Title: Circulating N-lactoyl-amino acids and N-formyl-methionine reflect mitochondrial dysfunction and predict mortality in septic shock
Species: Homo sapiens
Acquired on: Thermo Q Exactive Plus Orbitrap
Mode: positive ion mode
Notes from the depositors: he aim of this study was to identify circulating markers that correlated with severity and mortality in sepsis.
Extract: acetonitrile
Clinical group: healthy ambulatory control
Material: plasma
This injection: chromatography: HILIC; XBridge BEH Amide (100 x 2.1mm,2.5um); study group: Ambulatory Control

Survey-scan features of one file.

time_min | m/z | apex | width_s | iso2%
4.31 | 289.041 | 3.5e5 | 6 | -
4.31 | 187.058 | 2.5e5 | 6 | -
4.31 | 245.077 | 1.6e5 | 6 | -
4.31 | 192.102 | 1.2e5 | 7 | -
4.31 | 277.105 | 8.0e4 | 6 | -
4.31 | 209.056 | 5.9e4 | 5 | -
4.31 | 303.112 | 5.8e4 | 5 | -
4.31 | 223.108 | 5.0e4 | 6 | -
4.31 | 93.065 | 4.6e4 | 17 | -
4.31 | 135.081 | 4.3e4 | 20 | -
4.31 | 174.112 | 4.0e4 | 19 | -
4.31 | 155.045 | 3.1e4 | 6 | -
4.31 | 70.065 | 2.9e4 | 12 | -
4.33 | 263.139 | 3.2e5 | 5 | -
4.33 | 137.069 | 2.8e5 | 10 | -
4.33 | 473.064 | 2.1e5 | 6 | -
4.33 | 495.046 | 1.1e5 | 5 | -
4.33 | 162.022 | 7.6e4 | 4 | -
4.33 | 96.081 | 6.4e4 | 6 | -
4.33 | 189.123 | 5.0e4 | 6 | -
4.33 | 586.358 | 4.6e4 | 12 | -
4.33 | 164.074 | 3.6e4 | 6 | -
4.33 | 305.015 | 3.6e4 | 5 | -
4.33 | 187.126 | 3.2e4 | 17 | -
4.33 | 145.061 | 3.0e4 | 17 | -
4.33 | 500.179 | 2.8e4 | 18 | -
4.33 | 131.081 | 2.7e4 | 17 | -
4.35 | 276.181 | 4.3e5 | 6 | -
4.35 | 413.018 | 3.4e5 | 7 | -
4.35 | 244.968 | 4.8e4 | 9 | -
4.35 | 215.064 | 4.3e4 | 5 | -
4.35 | 185.989 | 3.3e4 | 7 | -
4.35 | 164.069 | 2.9e4 | 5 | -
4.35 | 186.087 | 2.7e4 | 5 | -
4.38 | 228.994 | 3.1e5 | 10 | -
4.38 | 246.108 | 3.0e5 | 6 | -
4.38 | 159.113 | 2.0e5 | 9 | -
4.38 | 435.000 | 1.5e5 | 7 | -
4.38 | 492.958 | 6.7e4 | 5 | -
4.38 | 139.988 | 6.6e4 | 27 | -
4.38 | 202.994 | 5.1e4 | 27 | -
4.38 | 124.076 | 5.0e4 | 11 | -
4.38 | 381.105 | 4.8e4 | 6 | -
4.38 | 344.911 | 4.7e4 | 9 | -
4.38 | 286.107 | 4.4e4 | 6 | -
4.38 | 145.076 | 3.9e4 | 15 | -
4.38 | 397.080 | 3.5e4 | 5 | -
4.38 | 141.983 | 3.1e4 | 20 | -
4.40 | 100.076 | 4.9e5 | 4 | -
4.40 | 88.076 | 4.3e5 | 70 | -
4.40 | 165.014 | 1.2e5 | 10 | -
4.40 | 223.169 | 1.0e5 | 7 | -
4.40 | 134.118 | 8.8e4 | 55 | -
4.40 | 182.080 | 8.1e4 | 5 | -
4.40 | 135.044 | 4.4e4 | 7 | -
4.40 | 268.090 | 3.7e4 | 5 | -
4.40 | 439.194 | 3.3e4 | 6 | -
4.42 | 80.050 | 5.0e5 | 25 | -
4.42 | 243.074 | 4.4e5 | 6 | -
4.42 | 220.108 | 3.7e5 | 31 | -
4.42 | 160.097 | 1.6e5 | 6 | -
4.42 | 140.037 | 1.3e5 | 5 | -
4.42 | 130.080 | 1.1e5 | 4 | -
4.42 | 382.071 | 1.1e5 | 9 | -
4.42 | 265.056 | 9.9e4 | 7 | -
4.42 | 583.255 | 9.6e4 | 9 | -
4.42 | 274.165 | 9.2e4 | 6 | -
4.42 | 237.087 | 8.4e4 | 7 | -
4.42 | 216.058 | 6.2e4 | 10 | -
4.42 | 440.030 | 6.2e4 | 6 | -
4.42 | 259.048 | 5.6e4 | 6 | -
4.42 | 175.087 | 5.4e4 | 9 | -
4.42 | 184.001 | 4.6e4 | 6 | -
4.42 | 234.087 | 4.4e4 | 15 | -
4.42 | 601.265 | 3.8e4 | 5 | -
4.42 | 200.092 | 3.3e4 | 7 | -
4.42 | 95.086 | 2.8e4 | 10 | -
4.44 | 221.045 | 4.1e5 | 6 | -
4.44 | 199.063 | 3.7e5 | 5 | -
4.44 | 329.142 | 2.2e5 | 6 | -
4.44 | 218.092 | 1.4e5 | 16 | -
4.44 | 341.098 | 1.3e5 | 6 | -
4.44 | 173.129 | 1.3e5 | 5 | -
4.44 | 319.116 | 1.2e5 | 5 | -
4.44 | 115.075 | 1.1e5 | 6 | -
4.44 | 82.065 | 1.1e5 | 6 | -
4.44 | 98.071 | 9.5e4 | 28 | -
4.44 | 222.121 | 9.4e4 | 6 | -
4.44 | 408.179 | 9.3e4 | 7 | -
4.44 | 154.084 | 9.1e4 | 6 | -
4.44 | 158.081 | 8.6e4 | 6 | -
4.44 | 171.113 | 8.5e4 | 7 | -
4.44 | 301.118 | 7.6e4 | 7 | -
4.44 | 275.124 | 7.4e4 | 5 | -
4.44 | 291.983 | 5.6e4 | 5 | -
4.44 | 199.144 | 4.8e4 | 7 | -
4.44 | 343.094 | 4.8e4 | 4 | -
4.44 | 786.599 | 4.7e4 | 6 | -
4.44 | 495.236 | 4.1e4 | 6 | -
4.44 | 215.103 | 4.0e4 | 6 | -
4.44 | 112.076 | 4.0e4 | 16 | -
4.44 | 259.069 | 3.8e4 | 6 | -
4.44 | 174.076 | 3.5e4 | 7 | -
4.44 | 196.004 | 3.4e4 | 27 | -
4.44 | 337.176 | 3.3e4 | 9 | -
4.46 | 152.068 | 4.7e5 | 6 | -
4.46 | 174.050 | 2.1e5 | 6 | -
4.46 | 353.192 | 9.6e4 | 9 | -
4.46 | 156.066 | 7.8e4 | 5 | -
4.46 | 194.079 | 7.7e4 | 12 | -
4.46 | 168.042 | 5.9e4 | 7 | -
4.46 | 237.019 | 5.9e4 | 6 | -
4.46 | 74.024 | 5.8e4 | 4 | -
4.46 | 89.035 | 5.7e4 | 29 | -
4.46 | 139.050 | 5.3e4 | 6 | -
4.46 | 591.253 | 5.3e4 | 11 | -
4.48 | 172.097 | 8.4e5 | 6 | -
4.48 | 186.112 | 4.5e5 | 6 | -
4.48 | 138.055 | 1.7e5 | 10 | -
4.48 | 258.069 | 7.7e4 | 7 | -
4.48 | 585.270 | 7.0e4 | 10 | -
4.48 | 583.756 | 6.3e4 | 6 | -
4.48 | 117.102 | 5.3e4 | 13 | -
4.48 | 274.017 | 3.6e4 | 7 | -
4.48 | 98.984 | 3.5e4 | 11 | -
4.48 | 89.079 | 2.8e4 | 18 | -
4.50 | 204.087 | 5.0e5 | 9 | -
4.50 | 162.076 | 4.5e5 | 6 | -
4.50 | 206.040 | 2.2e5 | 5 | -
4.50 | 186.076 | 2.0e5 | 9 | -
4.50 | 128.071 | 1.7e5 | 9 | -
4.50 | 129.102 | 1.7e5 | 7 | -
4.50 | 99.067 | 1.1e5 | 51 | -
4.50 | 191.081 | 1.1e5 | 6 | -
4.50 | 73.076 | 9.3e4 | 31 | -
4.50 | 137.071 | 7.9e4 | 21 | -
4.50 | 415.114 | 7.0e4 | 5 | -
4.50 | 97.065 | 5.5e4 | 10 | -
4.50 | 190.107 | 5.2e4 | 10 | -
4.50 | 277.116 | 5.0e4 | 5 | -
4.50 | 96.044 | 4.9e4 | 77 | -
4.50 | 255.134 | 3.5e4 | 5 | -
4.50 | 255.091 | 3.0e4 | 11 | -
4.52 | 168.063 | 9.4e5 | 6 | -
4.52 | 260.053 | 8.4e5 | 9 | 6
4.52 | 114.055 | 8.1e5 | 6 | -
4.52 | 262.038 | 4.4e5 | 10 | -
4.52 | 184.058 | 4.0e5 | 5 | -
4.52 | 129.066 | 3.1e5 | 31 | -
4.52 | 306.002 | 2.7e5 | 9 | -
4.52 | 359.124 | 2.3e5 | 11 | -
4.52 | 121.040 | 1.5e5 | 4 | -
4.52 | 430.161 | 1.5e5 | 16 | -
4.52 | 192.102 | 1.4e5 | 6 | -
4.52 | 204.044 | 9.6e4 | 7 | -
4.52 | 230.139 | 9.4e4 | 6 | -
4.52 | 188.049 | 7.6e4 | 4 | -
4.52 | 147.022 | 7.5e4 | 5 | -
4.52 | 288.087 | 6.9e4 | 10 | -
4.52 | 224.095 | 6.3e4 | 12 | -
4.52 | 327.984 | 6.0e4 | 7 | -
4.52 | 386.124 | 5.9e4 | 9 | -
4.52 | 252.107 | 5.7e4 | 6 | -
4.52 | 321.976 | 5.0e4 | 6 | -
4.52 | 138.066 | 4.8e4 | 18 | -
4.52 | 478.216 | 4.8e4 | 15 | -
4.52 | 279.031 | 4.6e4 | 7 | -
4.52 | 117.066 | 4.3e4 | 62 | -
4.52 | 93.045 | 4.2e4 | 5 | -
4.52 | 446.135 | 3.7e4 | 12 | -
4.52 | 215.064 | 3.7e4 | 5 | -
4.52 | 128.082 | 3.2e4 | 17 | -
4.52 | 170.118 | 3.2e4 | 6 | -
4.52 | 175.985 | 3.2e4 | 20 | -
4.52 | 71.061 | 2.7e4 | 6 | -
4.54 | 102.055 | 5.3e5 | 5 | -
4.54 | 132.066 | 5.0e5 | 5 | -
4.54 | 85.028 | 3.9e5 | 7 | -
4.54 | 301.038 | 3.7e5 | 4 | -
4.54 | 154.047 | 3.6e5 | 5 | -
4.54 | 148.043 | 2.6e5 | 5 | -
4.54 | 243.140 | 2.1e5 | 5 | -
4.54 | 333.047 | 1.9e5 | 5 | -
4.54 | 177.988 | 1.7e5 | 5 | -
4.54 | 144.066 | 1.6e5 | 10 | -
4.54 | 222.155 | 1.2e5 | 5 | -
4.54 | 118.050 | 1.0e5 | 15 | -
4.54 | 217.118 | 8.8e4 | 5 | -
4.54 | 151.055 | 7.8e4 | 6 | -
4.54 | 159.065 | 7.8e4 | 6 | -
4.54 | 76.039 | 7.6e4 | 12 | -
4.54 | 183.996 | 7.1e4 | 5 | -
4.54 | 134.031 | 6.9e4 | 5 | -
4.54 | 433.070 | 6.8e4 | 6 | -
4.54 | 375.098 | 6.3e4 | 10 | -
4.54 | 172.040 | 6.0e4 | 5 | -
4.54 | 246.991 | 5.1e4 | 6 | -
4.54 | 263.056 | 5.1e4 | 29 | -
4.54 | 95.060 | 4.8e4 | 11 | -
4.54 | 178.035 | 4.3e4 | 9 | -
